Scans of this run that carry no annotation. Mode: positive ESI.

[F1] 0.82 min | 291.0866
strong (>30%): 123.045 139.039 165.056 207.062 291.089
medium (5-30%): 122.058 143.118 147.041 183.103 273.071

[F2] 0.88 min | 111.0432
strong (>30%): 111.042
medium (5-30%): 87.003 92.019 96.013

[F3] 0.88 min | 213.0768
strong (>30%): 125.055 151.042 165.055 195.121 195.167 213.079
medium (5-30%): 87.044 121.062 177.095 184.058

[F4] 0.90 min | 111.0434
strong (>30%): 111.044
medium (5-30%): 88.022 99.018

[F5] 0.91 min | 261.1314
strong (>30%): 261.130
medium (5-30%): 87.044 122.021 123.077 125.095 136.069 143.107 208.142 230.037 259.257

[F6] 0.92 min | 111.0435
strong (>30%): 111.043
medium (5-30%): 84.052 85.061 91.053
weak (<5%): 87.016

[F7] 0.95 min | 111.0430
strong (>30%): 111.044
medium (5-30%): 87.005 99.014
weak (<5%): 99.036

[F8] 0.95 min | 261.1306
strong (>30%): 261.131
medium (5-30%): 109.103 127.070 143.113 144.106 170.078 171.083 173.992 207.060 222.096

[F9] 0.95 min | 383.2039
strong (>30%): 183.098 223.093 225.073 225.109
medium (5-30%): 108.083 172.109 181.084 199.091 211.090 227.083

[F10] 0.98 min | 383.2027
strong (>30%): 183.100 223.095 225.074 225.109
medium (5-30%): 181.082 197.077 209.079 223.051 231.070 241.039

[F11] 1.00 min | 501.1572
strong (>30%): 501.157
medium (5-30%): 118.093 167.071 171.057 187.027 192.060 236.077 291.088 295.117 439.133

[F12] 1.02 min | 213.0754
strong (>30%): 125.059 133.084 151.040 151.073 177.053 185.096 195.069 195.099 195.124 213.074

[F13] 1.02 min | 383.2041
strong (>30%): 183.098 223.094 225.106
medium (5-30%): 181.058 184.103 203.053 223.060 224.098 225.074 255.122

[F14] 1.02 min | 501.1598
strong (>30%): 143.106 211.099 241.138 251.036 259.103 323.085 361.204 375.134 464.121 501.159

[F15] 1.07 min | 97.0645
strong (>30%): 97.066 97.101

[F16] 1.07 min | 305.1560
strong (>30%): 305.157
medium (5-30%): 113.136 159.107 163.086 179.042 204.058 224.067 242.080 280.071 297.142

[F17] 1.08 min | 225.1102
strong (>30%): 225.110
medium (5-30%): 103.039 123.082 127.111 157.097 166.078 195.044 207.134 209.153 215.106

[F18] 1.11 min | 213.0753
strong (>30%): 125.099 151.036 153.055 157.120 167.074 177.053 194.082 195.060 195.123 213.073

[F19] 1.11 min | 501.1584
strong (>30%): 501.159
medium (5-30%): 215.060 225.113 264.941 291.162 300.148 340.105 355.101 414.655 473.980

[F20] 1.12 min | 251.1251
strong (>30%): 123.040 125.095 136.070 169.088 175.116 193.025 195.102 203.032 235.097 251.122

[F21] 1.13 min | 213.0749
strong (>30%): 107.048 125.061 151.038 153.091 165.053 169.088 170.088 195.066 203.060 213.074

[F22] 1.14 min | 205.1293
strong (>30%): 75.976 99.080 140.076 171.150 186.082 187.092 189.129 193.078 197.082 205.129

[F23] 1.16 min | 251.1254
strong (>30%): 161.059 251.127
medium (5-30%): 96.046 97.064 123.079 139.052 165.009 180.087 212.035 233.019

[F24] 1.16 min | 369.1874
strong (>30%): 183.098 211.095 212.096 213.106 254.098
medium (5-30%): 191.113 199.094 211.056 221.143 241.042

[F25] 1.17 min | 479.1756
strong (>30%): 119.048 188.998 197.082 209.078 225.106 227.090 238.116 253.062 269.109 319.190

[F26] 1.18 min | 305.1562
strong (>30%): 137.058 305.160
medium (5-30%): 109.105 115.078 165.050 168.072 195.123 227.113 288.167 303.249

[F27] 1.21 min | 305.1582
strong (>30%): 305.158
medium (5-30%): 107.065 111.116 137.062 215.039 229.038 249.068 273.036 284.078 303.090

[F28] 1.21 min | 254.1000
strong (>30%): 114.094 145.036 147.117 148.057 160.993 167.112 173.101 219.095 233.057 239.151

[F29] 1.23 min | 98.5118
strong (>30%): 81.068

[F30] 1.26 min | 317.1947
strong (>30%): 157.084 183.101
medium (5-30%): 155.066 179.103 181.056 238.116 263.084 278.218 295.025 301.027

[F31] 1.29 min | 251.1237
strong (>30%): 251.127
medium (5-30%): 136.073 169.120 174.073 179.074 180.098 186.082 187.062 233.101 233.160

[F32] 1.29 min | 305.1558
strong (>30%): 127.120 137.062 152.055 289.086 303.089 305.154
medium (5-30%): 143.107 173.080 181.088 231.061

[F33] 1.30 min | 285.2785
strong (>30%): 114.088 141.129 143.107 157.085 169.063 177.087 194.052 224.988 266.146 285.276

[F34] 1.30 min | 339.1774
strong (>30%): 181.083 183.101
medium (5-30%): 91.028 114.091 157.082 180.091 202.092 250.101 337.205 339.174

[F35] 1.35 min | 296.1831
strong (>30%): 183.099
medium (5-30%): 151.115 153.128 169.159 183.138 193.014 197.048 199.068 201.093 250.120

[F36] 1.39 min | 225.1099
strong (>30%): 225.108
medium (5-30%): 95.084 123.083 134.101 149.092 163.114 165.096 167.080 179.071 183.096

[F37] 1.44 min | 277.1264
strong (>30%): 107.085 157.082 171.085 177.097 217.041 223.176 224.041 242.155 259.111 277.126

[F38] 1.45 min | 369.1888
strong (>30%): 181.084 183.099 209.079
medium (5-30%): 157.087 169.048 195.059 206.043 209.118 211.094 221.060

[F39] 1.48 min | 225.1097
strong (>30%): 225.110
medium (5-30%): 97.064 133.067 141.958 151.111 161.100 183.033 183.105 207.099 209.153

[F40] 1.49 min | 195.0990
strong (>30%): 83.082 136.074 165.052 172.075 172.994 176.104 183.116 195.102
medium (5-30%): 136.104 137.057

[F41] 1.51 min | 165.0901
strong (>30%): 79.051 123.078 127.052 137.060 137.099 139.063 141.063 147.083 149.060 165.093

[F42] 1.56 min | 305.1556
strong (>30%): 305.155
medium (5-30%): 95.051 113.063 137.059 181.117 215.028 220.067 222.069 271.033 287.147

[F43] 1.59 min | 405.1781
strong (>30%): 160.134 171.137 183.101 199.066 203.085 205.085 245.069 272.086 342.088 359.175

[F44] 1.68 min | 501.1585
strong (>30%): 183.096 271.141 339.124 343.148 501.158
medium (5-30%): 197.051 200.080 249.068 445.161 499.280

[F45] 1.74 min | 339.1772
strong (>30%): 181.083 183.099
medium (5-30%): 137.062 163.079 169.048 182.089 184.108 197.048 225.105 241.104

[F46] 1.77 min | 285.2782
strong (>30%): 119.033 151.145 199.063 205.093 225.118 228.085 238.054 253.059 267.160 273.168

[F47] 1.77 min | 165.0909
strong (>30%): 106.022 107.083 109.040 123.079 124.966 124.983 139.049 154.047 158.989 165.089

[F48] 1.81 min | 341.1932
strong (>30%): 181.082 183.100
medium (5-30%): 156.134 174.990 175.045 175.090 182.089 184.105 199.096 211.063

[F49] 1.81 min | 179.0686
strong (>30%): 91.058 95.972 105.069 142.095 143.106 154.038 161.061 167.063 174.139 179.070

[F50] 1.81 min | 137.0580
strong (>30%): 114.094 126.044 137.058
medium (5-30%): 91.055 93.067 96.964

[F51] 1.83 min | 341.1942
strong (>30%): 181.083 183.099
medium (5-30%): 109.022 125.060 143.108 165.094 173.096 182.090 215.086 254.065

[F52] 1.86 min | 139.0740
strong (>30%): 139.075
medium (5-30%): 80.945 98.962 102.970 116.967 120.041 121.026 121.043 121.070 126.963

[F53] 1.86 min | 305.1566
strong (>30%): 137.058 187.078 305.156
medium (5-30%): 139.047 172.036 201.082 241.098 263.038 264.084 289.093

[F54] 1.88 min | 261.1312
strong (>30%): 261.131
medium (5-30%): 114.094 123.084 143.107 157.160 183.076 206.065 209.155 225.146 225.898

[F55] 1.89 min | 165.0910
strong (>30%): 74.952 95.049 121.028 123.080 140.981 147.050 151.994 154.962 162.004 165.089

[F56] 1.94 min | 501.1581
strong (>30%): 183.105 197.048 213.041 275.169 318.219 501.160
medium (5-30%): 181.078 256.171 281.100 291.094

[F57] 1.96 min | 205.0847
strong (>30%): 93.063 107.046 130.005 141.090 147.117 161.062 169.090 185.031 187.095 193.083

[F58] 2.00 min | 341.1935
strong (>30%): 181.086 183.098
medium (5-30%): 103.039 127.046 139.059 182.093 185.079 197.082 219.055 322.246

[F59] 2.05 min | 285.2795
strong (>30%): 105.069 126.079 130.050 140.052 168.028 175.906 207.106 237.123 267.123 285.276

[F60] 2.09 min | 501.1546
strong (>30%): 225.107 281.100 285.170 501.156
medium (5-30%): 185.082 213.029 223.092 302.962 338.652 387.146

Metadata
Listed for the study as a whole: Homo sapiens, environmental samples
MS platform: maXis
Preparation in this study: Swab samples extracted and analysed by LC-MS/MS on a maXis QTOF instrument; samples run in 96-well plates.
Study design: Untargeted MS/MS of swabs from human skin (hand) and from surfaces in their homes (walls and floors of living room, bedroom, kitchen, bathroom) in Amazon cities. The design allows comparing body skin with house surfaces and surfaces between rooms and cities.
Sample: material: house wall surface
Title: Amazon skin and environmental samples
Repository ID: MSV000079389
